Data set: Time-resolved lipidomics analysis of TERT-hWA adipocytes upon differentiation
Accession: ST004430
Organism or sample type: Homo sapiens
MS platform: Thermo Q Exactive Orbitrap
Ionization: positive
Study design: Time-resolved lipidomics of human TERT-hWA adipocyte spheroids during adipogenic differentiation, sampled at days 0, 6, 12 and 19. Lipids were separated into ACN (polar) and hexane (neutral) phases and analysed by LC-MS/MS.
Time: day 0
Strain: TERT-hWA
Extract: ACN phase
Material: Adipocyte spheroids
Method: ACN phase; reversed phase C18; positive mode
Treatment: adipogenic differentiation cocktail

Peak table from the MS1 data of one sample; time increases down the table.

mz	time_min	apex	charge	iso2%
283.175	19.01	4.9e4	-	-
385.293	19.06	4.6e4	-	-
328.248	19.10	5.4e4	-	-
582.863	19.10	4.0e4	-	-
291.193	19.10	3.8e4	-	-
448.291	19.10	3.6e4	-	-
344.186	19.15	5.0e4	-	-
289.177	19.15	4.9e4	-	-
338.232	19.15	4.9e4	-	-
489.877	19.19	4.8e4	-	-
279.180	19.19	4.6e4	-	-
274.189	19.19	4.2e4	-	-
358.854	19.19	3.9e4	-	-
487.361	19.24	4.3e4	-	-
672.526	19.24	4.2e4	-	-
267.269	19.24	4.2e4	-	-
288.225	19.24	3.8e4	-	-
626.845	19.28	1.1e5	-	-
427.246	19.28	5.1e4	-	-
558.858	19.32	1.4e5	-	-
316.175	19.32	6.8e4	-	-
1032.774	19.32	5.9e4	-	-
353.157	19.32	5.3e4	-	-
536.803	19.32	5.1e4	-	-
601.472	19.37	5.0e4	-	-
470.812	19.37	4.8e4	-	-
693.837	19.37	4.1e4	-	-
339.178	19.37	3.6e4	-	-
606.788	19.41	4.3e4	-	-
420.260	19.46	5.7e4	-	-
319.284	19.46	4.8e4	-	-
441.211	19.46	4.4e4	-	-
284.186	19.46	4.1e4	-	-
462.147	19.50	7.5e4	-	-
351.178	19.50	5.2e4	-	-
838.839	19.55	1.5e5	-	-
267.232	19.55	5.1e4	-	-
888.766	19.55	4.2e4	-	-
285.169	19.59	5.0e4	-	-
604.791	19.59	4.1e4	-	-
700.628	19.63	1.1e5	-	-
638.657	19.63	4.7e4	-	-
448.351	19.63	4.4e4	-	-
402.825	19.63	4.4e4	-	-
322.296	19.63	4.3e4	-	-
898.789	19.68	1.2e5	1	-
903.741	19.68	1.0e5	1	-
906.827	19.68	9.6e4	-	-
295.190	19.68	4.2e4	-	-
295.943	19.72	5.6e4	-	-
286.165	19.72	4.9e4	-	-
301.163	19.72	4.3e4	-	-
828.811	19.77	1.5e5	-	-
846.755	19.77	4.8e4	-	-
803.544	19.77	4.8e4	-	-
495.834	19.77	4.5e4	-	-
855.830	19.77	4.1e4	-	-
556.944	19.77	4.0e4	-	-
872.771	19.81	1.0e5	1	-
877.727	19.81	9.5e4	-	-
878.732	19.81	8.5e4	-	-
665.462	19.81	4.6e4	-	-
279.194	19.81	4.4e4	-	-
311.221	19.85	5.0e4	-	-
538.164	19.90	6.0e4	-	-
538.800	19.90	4.8e4	-	-
337.162	19.90	4.6e4	-	-
273.139	19.90	4.4e4	-	-
400.297	19.90	4.0e4	-	-
381.341	19.94	5.4e4	-	-
421.889	19.94	4.7e4	-	-
346.032	19.99	6.5e4	-	-
369.297	19.99	4.5e4	-	-
341.094	19.99	4.3e4	-	-
341.267	20.03	4.8e4	-	-
659.514	20.03	4.0e4	-	-
641.839	20.08	9.4e4	-	-
357.204	20.08	4.4e4	-	-
367.210	20.08	4.0e4	-	-
318.119	20.08	3.9e4	-	-
464.293	20.12	4.4e4	-	-
964.786	20.16	7.7e4	-	-
263.082	20.16	5.2e4	-	-
272.222	20.21	6.5e4	-	-
271.227	20.21	5.6e4	-	-
315.150	20.21	4.7e4	-	-
468.890	20.21	4.6e4	-	-
297.279	20.21	4.2e4	-	-
350.218	20.21	3.8e4	-	-
353.157	20.25	4.7e4	-	-
400.903	20.25	4.3e4	-	-
431.239	20.25	3.7e4	-	-
604.791	20.30	4.4e4	-	-
283.175	20.34	5.1e4	-	-
381.341	20.34	4.7e4	-	-
286.274	20.34	4.6e4	-	-
446.888	20.39	8.0e4	-	-
585.477	20.39	3.8e4	-	-
378.901	20.43	9.3e4	-	-
332.916	20.43	5.7e4	-	-
265.105	20.43	5.3e4	-	-
318.228	20.43	4.4e4	-	-
601.472	20.43	4.1e4	-	-
457.350	20.43	3.7e4	-	-
567.893	20.48	6.6e4	-	-
495.834	20.48	5.4e4	-	-
253.105	20.48	4.6e4	-	-
353.194	20.48	4.5e4	-	-
368.425	20.48	4.3e4	-	-
886.769	20.52	6.6e4	-	-
379.253	20.52	6.3e4	-	-
301.163	20.52	4.2e4	-	-
268.212	20.57	1.1e5	-	-
429.319	20.57	5.9e4	-	-
427.847	20.57	5.1e4	-	-
402.825	20.57	4.7e4	-	-
375.214	20.57	4.4e4	-	-
900.803	20.61	1.5e5	1	28
385.293	20.61	5.3e4	-	-
432.919	20.61	4.8e4	-	-
330.264	20.61	4.5e4	-	-
849.774	20.66	6.5e4	-	-
672.526	20.66	4.4e4	-	-
507.860	20.66	4.2e4	-	-
394.302	20.74	1.1e5	-	-
264.929	20.74	8.3e4	-	-
895.716	20.74	6.9e4	-	-
613.184	20.74	4.5e4	-	-
257.175	20.74	4.0e4	-	-
400.828	20.79	5.2e4	-	-
489.876	20.79	4.6e4	-	-
400.298	20.79	4.6e4	-	-
638.656	20.79	4.5e4	-	-
448.351	20.79	4.5e4	-	-
736.543	20.83	7.6e4	-	-
730.585	20.83	7.0e4	-	-
1032.773	20.83	5.0e4	-	-
735.540	20.88	9.9e4	-	-
268.155	20.88	5.7e4	-	-
439.872	20.88	4.9e4	-	-
538.800	20.88	4.8e4	-	-
431.238	20.88	4.2e4	-	-
374.327	20.88	3.9e4	-	-
853.726	20.92	1.2e5	-	-
848.770	20.92	1.1e5	-	-
438.349	20.92	4.3e4	-	-
583.880	20.97	1.4e5	-	-
801.695	20.97	6.4e4	-	-
830.808	20.97	5.5e4	-	-
357.204	20.97	4.7e4	-	-
796.740	21.01	6.7e4	-	-
436.871	21.01	5.1e4	-	-
288.225	21.01	3.9e4	-	-
787.842	21.05	6.5e4	-	-
353.194	21.05	5.6e4	-	-
326.254	21.05	5.4e4	-	-
674.775	21.05	4.2e4	-	-
803.544	21.05	4.1e4	-	-
750.794	21.10	1.0e5	-	-
750.559	21.10	5.5e4	-	-
585.477	21.10	5.1e4	-	-
409.272	21.10	4.7e4	-	-
392.229	21.10	4.4e4	-	-
291.194	21.14	4.9e4	-	-
285.965	21.14	4.6e4	-	-
339.178	21.14	4.3e4	-	-
604.790	21.14	4.3e4	-	-
441.211	21.19	4.5e4	-	-
267.232	21.19	4.5e4	-	-
377.269	21.19	4.4e4	-	-
628.194	21.19	4.3e4	-	-
263.163	21.19	4.0e4	-	-
301.163	21.23	5.2e4	-	-
322.223	21.23	4.4e4	-	-
306.943	21.23	4.4e4	-	-
291.157	21.23	4.1e4	-	-
896.798	21.28	1.1e5	-	-
818.782	21.28	8.3e4	-	-
810.753	21.28	6.7e4	-	-
279.180	21.28	5.0e4	-	-
308.940	21.28	4.8e4	-	-
286.165	21.28	4.6e4	-	-
321.240	21.28	4.6e4	-	-
672.526	21.28	4.4e4	-	-
283.973	21.28	3.8e4	-	-
348.202	21.32	4.7e4	-	-
470.812	21.32	4.7e4	-	-
334.223	21.32	4.6e4	-	-
439.872	21.32	4.5e4	-	-
833.243	21.32	4.4e4	-	-
601.472	21.36	5.1e4	-	-
400.903	21.36	4.2e4	-	-
349.237	21.41	4.9e4	-	-
327.382	21.41	4.5e4	-	-
306.243	21.45	5.7e4	-	-
252.051	21.45	4.2e4	-	-
923.747	21.50	6.5e4	-	-
514.876	21.50	6.3e4	-	-
274.171	21.50	6.1e4	-	-
400.298	21.50	4.6e4	-	-
536.803	21.54	5.1e4	-	-
563.370	21.54	4.9e4	-	-
355.282	21.58	7.1e4	-	-
368.292	21.58	5.6e4	-	-
556.944	21.58	5.3e4	-	-
344.035	21.58	5.2e4	-	-
560.424	21.58	4.9e4	-	-
420.260	21.63	5.6e4	-	-
897.730	21.63	5.5e4	-	-
301.163	21.63	4.7e4	-	-
300.254	21.67	5.4e4	-	-
562.521	21.67	4.7e4	-	-
888.766	21.72	4.3e4	-	-
364.931	21.76	4.8e4	-	-
392.229	21.76	4.5e4	-	-
355.173	21.76	4.5e4	-	-
590.398	21.76	4.4e4	-	-
719.855	21.81	7.7e4	-	-
344.186	21.81	5.0e4	-	-
850.787	21.85	1.3e5	1	-
855.742	21.85	1.0e5	1	-
321.205	21.85	5.3e4	-	-
327.382	21.85	5.2e4	-	-
253.105	21.85	4.9e4	-	-
363.930	21.89	1.0e5	-	-
635.880	21.89	5.0e4	-	-
376.060	21.89	4.8e4	-	-
830.808	21.89	4.6e4	-	-
365.193	21.89	4.2e4	-	-
462.147	21.94	8.1e4	-	-
287.962	21.94	5.3e4	-	-
378.322	21.94	4.7e4	-	-
308.940	21.94	4.6e4	-	-
855.829	21.94	4.5e4	-	-
300.114	21.98	5.4e4	-	-
563.822	21.98	5.0e4	-	-
305.245	22.03	8.6e4	-	-
555.177	22.03	4.6e4	-	-
701.410	22.03	4.6e4	-	-
295.190	22.03	4.3e4	-	-
352.234	22.07	5.3e4	-	-
295.943	22.07	5.0e4	-	-
350.218	22.07	4.7e4	-	-
824.769	22.12	6.6e4	-	-
353.194	22.12	5.0e4	-	-
457.350	22.12	4.1e4	-	-
752.791	22.16	7.6e4	-	-
283.176	22.16	5.6e4	-	-
820.779	22.16	5.3e4	-	-
348.202	22.16	4.0e4	-	-
303.985	22.20	4.8e4	-	-
258.207	22.20	4.7e4	-	-
286.274	22.20	4.5e4	-	-
684.804	22.25	8.1e4	-	-
513.372	22.25	7.4e4	-	-
267.232	22.25	5.1e4	-	-
341.094	22.25	5.0e4	-	-
688.522	22.25	4.4e4	-	-
300.114	22.29	4.9e4	-	-
349.237	22.29	4.7e4	-	-
269.074	22.34	6.9e4	-	-
344.186	22.34	5.9e4	-	-
265.105	22.34	5.8e4	-	-
289.177	22.34	4.9e4	-	-
489.877	22.34	4.8e4	-	-
833.242	22.34	4.8e4	-	-
628.194	22.34	4.8e4	-	-
448.351	22.34	4.7e4	-	-
421.889	22.38	5.0e4	-	-
468.891	22.38	4.2e4	-	-
369.298	22.43	5.3e4	-	-
339.178	22.43	5.0e4	-	-
568.325	22.43	4.8e4	-	-
286.165	22.43	4.2e4	-	-
341.267	22.43	4.1e4	-	-
709.826	22.47	7.7e4	-	-
665.461	22.47	4.9e4	-	-
252.217	22.47	4.8e4	-	-
614.819	22.56	1.6e5	-	-
427.246	22.56	5.2e4	-	-
845.799	22.56	4.6e4	-	-
368.883	22.56	4.2e4	-	-
263.163	22.56	4.0e4	-	-
463.131	22.60	5.1e4	-	-
322.296	22.60	4.3e4	-	-
322.223	22.65	5.1e4	-	-
327.382	22.65	5.1e4	-	-
377.269	22.65	4.9e4	-	-
257.175	22.74	5.1e4	-	-
279.194	22.74	4.2e4	-	-
257.211	22.74	4.2e4	-	-
307.304	22.78	4.4e4	-	-
682.807	22.82	1.3e5	-	-
904.833	22.82	7.9e4	-	-
304.212	22.82	6.2e4	-	-
560.424	22.82	5.0e4	-	-
409.272	22.82	4.5e4	-	-
262.913	22.82	4.1e4	-	-
311.221	22.87	7.5e4	-	-
909.789	22.87	7.3e4	-	-
431.238	22.87	4.3e4	-	-
562.521	22.91	5.7e4	-	-
495.834	22.91	5.4e4	-	-
538.146	22.91	5.2e4	-	-
379.253	22.91	5.0e4	-	-
283.973	22.91	4.6e4	-	-
348.202	22.91	4.4e4	-	-
456.230	22.96	5.4e4	-	-
381.341	22.96	5.3e4	-	-
538.800	22.96	4.7e4	-	-
273.139	23.00	5.2e4	-	-
267.269	23.00	4.6e4	-	-
604.790	23.00	4.6e4	-	-
274.171	23.05	5.3e4	-	-
563.822	23.09	5.1e4	-	-
305.172	23.09	4.6e4	-	-
616.816	23.13	9.8e4	-	-
352.234	23.13	6.3e4	-	-
371.885	23.13	4.6e4	-	-
309.284	23.18	5.4e4	-	-
845.801	23.18	4.6e4	-	-
367.210	23.22	5.3e4	-	-
380.228	23.22	4.6e4	-	-
289.178	23.27	5.7e4	-	-
441.211	23.27	5.5e4	-	-
562.521	23.27	5.3e4	-	-
974.815	23.31	5.4e4	-	-
283.176	23.31	5.3e4	-	-
268.155	23.31	5.3e4	-	-
276.145	23.31	5.0e4	-	-
353.194	23.31	4.7e4	-	-
336.238	23.31	4.6e4	-	-
659.514	23.36	4.4e4	-	-
344.035	23.40	6.1e4	-	-
499.905	23.44	9.3e4	-	-
279.180	23.44	5.1e4	-	-
507.860	23.44	4.3e4	-	-
560.424	23.49	4.6e4	-	-
305.172	23.49	4.4e4	-	-
369.298	23.53	5.0e4	-	-
405.264	23.53	4.3e4	-	-
339.178	23.58	4.9e4	-	-
820.779	23.58	4.5e4	-	-
355.173	23.62	4.5e4	-	-
257.211	23.62	4.4e4	-	-
307.152	23.62	4.1e4	-	-
274.171	23.66	5.2e4	-	-
262.051	23.66	4.1e4	-	-
604.791	23.71	4.7e4	-	-
538.801	23.75	6.1e4	-	-
298.246	23.75	5.7e4	-	-
672.526	23.80	6.1e4	-	-
536.803	23.80	5.6e4	-	-
257.175	23.80	5.2e4	-	-
334.295	23.80	4.6e4	-	-
777.813	23.84	6.5e4	-	-
886.767	23.84	6.4e4	-	-
439.872	23.84	5.4e4	-	-
258.207	23.84	5.2e4	-	-
295.190	23.93	5.6e4	-	-
291.194	23.93	5.0e4	-	-
273.139	23.97	5.4e4	-	-
297.279	23.97	5.2e4	-	-
489.876	23.97	4.9e4	-	-
252.217	23.97	4.6e4	-	-
555.177	24.02	5.1e4	-	-
392.229	24.02	5.0e4	-	-
304.212	24.06	5.9e4	-	-
385.293	24.06	5.5e4	-	-
253.105	24.06	5.3e4	-	-
803.544	24.06	4.8e4	-	-
380.228	24.06	4.7e4	-	-
628.194	24.06	4.6e4	-	-
303.985	24.06	4.6e4	-	-
820.778	24.06	4.5e4	-	-
334.223	24.06	4.3e4	-	-
351.178	24.11	7.4e4	-	-
406.281	24.11	5.2e4	-	-
327.382	24.15	5.5e4	-	-
457.350	24.15	5.3e4	-	-
514.876	24.15	4.9e4	-	-
349.237	24.19	5.3e4	-	-
291.157	24.19	4.5e4	-	-
651.867	24.24	1.1e5	-	-
322.296	24.24	4.7e4	-	-
307.152	24.24	4.6e4	-	-
326.254	24.28	5.6e4	-	-
563.371	24.28	5.3e4	-	-
463.131	24.28	5.0e4	-	-
359.859	24.28	4.7e4	-	-
638.657	24.28	4.7e4	-	-
421.889	24.33	5.2e4	-	-
267.269	24.33	4.9e4	-	-
316.212	24.42	5.4e4	-	-
613.184	24.42	5.3e4	-	-
286.165	24.42	4.7e4	-	-
688.521	24.42	4.4e4	-	-
355.173	24.46	5.5e4	-	-
348.202	24.46	5.2e4	-	-
300.254	24.46	5.1e4	-	-
